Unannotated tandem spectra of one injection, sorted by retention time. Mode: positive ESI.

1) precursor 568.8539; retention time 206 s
4-15%	144.078, 210.113, 287.179
15-50%	89.058, 133.086, 166.093, 177.112, 221.138, 567.327
>50%	184.072

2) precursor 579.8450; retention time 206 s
15-50%	177.112, 210.117, 276.155, 568.851, 569.357, 571.834
>50%	89.060, 133.087, 571.334, 579.846

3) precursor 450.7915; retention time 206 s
15-50%	133.083, 155.099, 156.102, 166.092, 199.127, 221.141, 250.161
>50%	89.060, 177.112, 449.241

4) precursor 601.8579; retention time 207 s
15-50%	188.108, 210.116, 590.869, 593.847, 599.370
>50%	89.060, 133.084, 177.112, 593.346, 601.854

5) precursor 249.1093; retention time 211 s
<4%	127.114, 150.053, 162.055, 197.066, 209.034, 233.158, 242.069, 246.185, 247.070
>50%	249.110

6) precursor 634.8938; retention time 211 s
15-50%	155.098, 188.102, 221.142, 232.126, 252.165, 295.690, 309.185
>50%	89.060, 133.087, 177.111

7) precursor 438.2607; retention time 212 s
15-50%	147.100, 166.090, 177.118, 188.105, 195.106, 228.143, 436.240, 436.272
>50%	89.060, 133.084

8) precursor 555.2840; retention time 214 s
15-50%	184.076, 211.061, 247.085, 384.179, 552.823, 553.329
>50%	229.076, 383.173, 401.182, 552.325

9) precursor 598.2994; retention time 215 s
4-15%	124.999, 185.077, 213.146, 232.129, 233.121, 596.297, 596.370
15-50%	595.369
>50%	184.072, 598.299

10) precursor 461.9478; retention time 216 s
15-50%	80.055, 102.067, 124.082, 131.068, 146.094, 221.137
>50%	89.060, 133.085, 155.101, 177.112

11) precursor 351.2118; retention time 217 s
<4%	95.085, 143.087, 145.102, 211.134, 236.116, 333.206, 335.214, 349.163
15-50%	349.197
>50%	351.213

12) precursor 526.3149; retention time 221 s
15-50%	155.103, 232.130, 524.268
>50%	89.061, 133.087, 166.089, 177.111, 188.107, 210.115, 221.141

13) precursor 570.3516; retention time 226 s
15-50%	102.068, 166.092, 188.105, 221.140, 254.144, 567.309, 568.317
>50%	89.060, 133.088, 177.110

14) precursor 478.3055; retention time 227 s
4-15%	117.088, 207.115
15-50%	89.059, 103.074, 133.087, 177.111, 391.198, 475.314, 476.247
>50%	251.162

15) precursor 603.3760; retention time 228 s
15-50%	146.090, 188.102, 199.123, 221.141, 254.147, 601.337, 601.667
>50%	89.060, 133.085, 177.109

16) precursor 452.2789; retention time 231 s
15-50%	133.094, 166.091, 196.082, 210.117, 393.222
>50%	89.059, 102.067, 199.132, 449.249, 450.244

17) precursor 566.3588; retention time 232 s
15-50%	133.084, 195.118, 425.274, 555.841, 563.288, 564.360
>50%	89.058, 177.111, 563.362, 564.318

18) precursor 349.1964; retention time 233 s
<4%	101.059, 143.085, 161.103, 212.142, 262.146, 313.229, 347.176
4-15%	151.073, 333.208
>50%	349.199

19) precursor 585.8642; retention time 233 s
15-50%	131.069, 305.175, 558.009, 582.315, 582.367, 583.326, 583.371
>50%	89.058, 133.087, 585.867

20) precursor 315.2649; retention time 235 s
4-15%	107.087, 120.019, 168.108, 171.108, 195.097, 263.079, 284.108
15-50%	213.198, 315.260
>50%	212.200

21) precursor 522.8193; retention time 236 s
15-50%	80.055, 102.067, 124.080, 146.093, 155.099, 199.125, 521.298
>50%	89.060, 133.085, 177.111

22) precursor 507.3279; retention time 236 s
15-50%	87.046, 102.067, 103.040, 147.096, 153.092, 199.126
>50%	89.061, 133.086, 177.112, 505.269

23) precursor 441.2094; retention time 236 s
4-15%	127.114, 229.029, 233.066, 275.128, 275.146, 387.268, 425.311, 438.294
15-50%	439.228
>50%	441.212

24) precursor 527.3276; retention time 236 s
15-50%	80.054, 89.056, 124.079, 134.090, 155.098, 199.127, 221.135, 525.280
>50%	133.087, 177.112

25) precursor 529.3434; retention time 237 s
15-50%	89.058, 210.113, 213.143, 221.146, 243.149, 290.149, 527.190, 527.301
>50%	133.085, 177.107

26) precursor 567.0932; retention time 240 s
15-50%	80.056, 89.060, 124.079, 155.098, 199.121, 565.299
>50%	102.067, 133.085, 177.111, 565.376

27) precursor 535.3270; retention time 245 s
4-15%	124.081, 151.083, 504.741
15-50%	89.059, 131.060, 133.084, 144.077, 166.089
>50%	533.304, 535.331

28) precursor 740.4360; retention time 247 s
4-15%	367.173, 377.240, 384.127, 573.160, 723.410, 726.835, 736.810, 737.416
>50%	184.072, 740.434

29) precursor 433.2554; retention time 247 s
4-15%	377.226
15-50%	125.094, 171.104, 189.111, 227.125, 397.220, 431.239
>50%	245.138, 415.231, 433.258

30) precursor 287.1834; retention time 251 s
4-15%	95.082, 137.123, 149.133, 157.014, 187.094, 192.113, 203.178, 251.161, 270.150
>50%	287.182
